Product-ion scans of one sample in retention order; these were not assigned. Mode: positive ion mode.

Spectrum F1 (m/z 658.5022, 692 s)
588.5328[100]
658.4993[94]
656.4912[63]
589.5366[45]
544.3640[30]
546.3715[14]
590.5382[11]
547.3833[10]
545.3666[9]
549.3398[9]

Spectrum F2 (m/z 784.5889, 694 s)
184.0736[100]
216.9199[23]
185.0726[22]
784.5870[21]
588.5311[17]
175.8552[16]
658.4949[16]
441.2410[15]
782.6006[15]
124.0915[15]

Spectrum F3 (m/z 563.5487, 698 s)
264.3250[100]
282.3386[22]
563.5482[19]
561.4470[10]
265.3291[9]
451.3999[5]
283.3407[5]
561.5067[5]
452.4060[4]
516.4504[4]

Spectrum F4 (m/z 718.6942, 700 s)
577.6423[100]
578.6537[34]
579.6532[21]
589.6641[18]
661.6010[13]
101.1227[12]
96.9485[11]
117.1193[10]
640.5648[10]
658.6440[10]

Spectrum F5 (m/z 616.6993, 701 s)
616.6992[100]
612.0220[26]
498.8143[21]
262.3027[19]
311.3542[19]
614.6829[19]
255.2964[19]
284.3250[17]
421.9991[17]
613.6209[16]

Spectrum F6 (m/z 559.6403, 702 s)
559.6413[100]
556.5106[21]
87.0683[17]
311.3717[14]
519.0811[14]
557.5532[13]
557.6164[13]
325.2213[12]
536.4726[12]
557.4309[12]

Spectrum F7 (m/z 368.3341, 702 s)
368.3336[100]
324.2462[12]
325.2512[10]
147.0126[6]
331.1286[5]
175.0373[5]
251.0240[5]
121.0745[4]
107.9402[4]
188.0750[4]

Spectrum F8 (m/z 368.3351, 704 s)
368.3345[100]
324.2454[44]
325.2477[15]
275.1820[7]
199.0218[7]
231.1060[7]
237.0264[6]
229.1492[6]
349.2229[6]
200.0044[6]

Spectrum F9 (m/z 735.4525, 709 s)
735.4600[100]
184.0742[39]
669.6057[18]
577.5052[18]
640.4598[18]
297.2063[17]
279.1549[16]
533.3534[15]
347.6535[15]
292.9075[14]

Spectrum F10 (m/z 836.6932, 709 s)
184.1126[100]
836.6899[88]
651.6660[37]
834.7814[18]
652.6687[13]
185.1133[11]
299.1299[10]
653.6652[10]
168.0161[8]
766.7264[7]

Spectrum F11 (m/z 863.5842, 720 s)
863.5818[100]
861.5842[20]
209.0081[17]
207.9971[16]
860.6165[12]
722.5181[12]
184.0772[12]
340.1888[11]
859.6293[11]
146.9890[11]

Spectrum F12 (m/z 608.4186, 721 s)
608.4200[100]
606.4594[8]
80.9469[6]
605.3885[6]
606.7596[6]
606.6666[5]
403.3324[5]
588.8825[5]
529.6440[5]
207.0919[4]

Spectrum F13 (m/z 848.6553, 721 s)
848.6550[100]
790.5387[14]
846.6461[13]
666.9046[10]
837.5829[9]
258.1716[9]
844.5916[8]
194.0950[8]
342.1701[8]
414.2480[8]

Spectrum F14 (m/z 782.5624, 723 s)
184.0737[100]
721.4713[19]
780.5378[11]
782.5607[10]
389.2974[10]
638.5536[9]
387.2862[8]
475.3920[8]
371.2829[7]
779.5176[7]

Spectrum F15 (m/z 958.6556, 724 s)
958.6540[100]
200.1231[18]
836.5133[14]
537.4776[12]
462.2358[11]
820.5238[11]
481.7943[11]
956.6364[10]
211.1336[10]
299.0657[10]

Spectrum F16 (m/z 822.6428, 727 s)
822.6435[100]
628.6017[48]
264.2692[38]
821.0537[19]
820.5255[14]
646.6069[13]
808.6707[12]
762.5065[12]
616.6038[11]
157.1234[11]

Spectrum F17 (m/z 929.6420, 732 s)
929.6556[100]
848.6461[38]
927.7035[34]
927.3616[31]
229.1419[30]
301.0566[28]
117.0914[28]
563.3886[26]
796.5439[26]
928.1301[26]

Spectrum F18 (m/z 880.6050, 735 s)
822.6442[100]
823.6518[69]
793.4767[25]
876.6272[22]
816.6088[19]
338.6856[16]
823.5472[16]
878.8596[15]
452.7885[15]
821.5205[15]

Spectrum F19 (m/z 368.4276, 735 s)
368.4264[100]
324.3271[27]
325.3353[6]
272.1632[6]
349.3293[5]
121.1032[5]
275.0831[5]
184.2200[5]
85.1079[4]
177.8546[4]

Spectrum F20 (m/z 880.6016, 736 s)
822.6472[100]
823.6586[29]
793.4876[21]
420.2022[16]
877.5997[16]
877.6597[15]
421.2059[13]
229.1501[11]
824.6691[11]
795.4821[11]

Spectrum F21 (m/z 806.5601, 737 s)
184.0744[100]
804.5518[53]
806.5630[39]
621.4871[38]
622.4844[36]
623.4974[34]
745.4697[30]
746.4833[25]
804.6622[23]
185.0808[20]

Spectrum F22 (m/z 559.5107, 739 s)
559.5091[100]
557.4307[59]
513.3731[40]
313.2019[33]
433.1161[32]
384.2909[30]
500.5059[30]
365.2324[29]
112.0126[29]
516.3094[29]

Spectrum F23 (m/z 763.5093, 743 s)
164.0059[100]
760.5810[77]
87.0499[66]
229.1542[63]
287.1761[60]
761.5774[59]
430.2982[58]
258.1604[56]
200.1254[55]
101.0766[54]

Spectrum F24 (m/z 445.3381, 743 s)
445.3428[100]
399.3202[23]
296.9016[19]
347.2778[18]
183.1034[17]
399.3756[17]
443.4297[15]
86.1157[15]
443.3782[13]
176.1046[11]

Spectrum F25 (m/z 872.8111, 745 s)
872.8093[100]
870.7896[17]
362.2375[14]
805.7316[9]
804.7239[9]
812.7018[9]
813.7888[8]
436.3348[7]
381.2564[7]
806.7438[7]

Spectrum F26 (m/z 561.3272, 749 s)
559.3850[100]
561.3318[56]
559.5157[47]
515.3329[33]
111.0502[17]
329.2037[16]
165.1525[15]
288.1514[13]
535.9706[13]
313.3036[13]

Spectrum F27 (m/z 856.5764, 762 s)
856.5712[100]
207.9988[63]
797.5112[59]
673.5118[53]
798.5076[44]
652.5336[38]
674.5145[24]
796.5180[20]
817.0329[18]
854.6490[18]

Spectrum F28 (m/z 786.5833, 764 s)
184.0746[100]
786.5836[72]
784.5737[16]
86.0973[9]
124.0901[9]
782.5720[9]
651.5356[8]
783.5646[8]
117.0936[7]
185.0824[5]

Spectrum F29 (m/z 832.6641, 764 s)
184.0744[100]
832.6619[19]
146.9856[9]
647.5062[6]
185.0764[6]
771.4920[6]
264.2672[6]
830.5412[6]
811.6835[5]
652.5449[5]

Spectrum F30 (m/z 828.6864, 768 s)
264.2682[100]
282.2773[98]
630.6138[94]
810.6764[62]
648.6311[61]
648.5049[50]
649.6263[50]
146.9842[50]
285.0922[47]
184.0689[42]

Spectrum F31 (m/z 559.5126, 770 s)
559.5125[100]
515.3166[46]
388.3867[31]
284.1176[28]
421.2276[26]
243.1764[25]
337.1946[24]
556.4689[24]
374.8194[23]
283.2605[22]

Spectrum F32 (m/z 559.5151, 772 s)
559.5184[100]
515.3273[22]
89.0619[16]
101.0726[13]
215.9211[12]
287.1154[12]
357.2367[12]
369.2232[12]
415.9990[12]
461.4639[11]

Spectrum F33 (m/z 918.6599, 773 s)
850.6690[100]
851.6668[41]
832.6494[30]
852.6625[29]
175.1304[18]
452.2685[18]
101.0983[18]
325.2141[17]
244.1667[17]
233.1756[16]

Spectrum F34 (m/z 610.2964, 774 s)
355.1351[100]
285.0617[54]
239.1377[41]
299.1172[39]
356.1362[35]
221.1273[21]
149.0717[18]
267.0554[17]
415.1180[17]
419.0731[16]

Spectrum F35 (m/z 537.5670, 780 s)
537.5660[100]
369.3242[6]
147.0526[2]
123.1317[2]
86.8916[2]
524.8701[2]
235.1680[2]
105.0385[2]
533.8586[2]
535.4963[2]

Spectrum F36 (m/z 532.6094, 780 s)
143.0626[100]
161.0824[22]
89.0351[21]
143.0872[20]
329.3160[14]
84.0720[14]
182.0764[13]
115.0573[12]
231.8565[11]
95.9603[10]

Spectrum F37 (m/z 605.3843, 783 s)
537.4004[100]
538.4000[56]
603.4069[27]
539.4041[20]
538.0902[15]
255.8791[14]
561.3788[14]
329.2112[13]
329.1066[12]
369.2134[12]

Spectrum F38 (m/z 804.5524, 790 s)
184.0737[100]
804.5468[79]
621.4847[44]
745.4727[32]
599.5059[20]
622.4874[18]
146.9835[17]
747.4772[16]
623.4888[15]
313.2700[14]

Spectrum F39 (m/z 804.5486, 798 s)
184.0731[100]
804.5447[50]
621.4868[31]
185.0740[20]
745.4821[17]
146.9820[16]
746.4807[16]
622.4805[15]
537.3926[14]
266.2932[12]

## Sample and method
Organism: Mus musculus
MS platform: maXis
Sex: female
Extract: methanol-water (1:1)
Genotype: germ free
Health: healthy
Method: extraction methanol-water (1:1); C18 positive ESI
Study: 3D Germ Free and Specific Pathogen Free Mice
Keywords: mouse
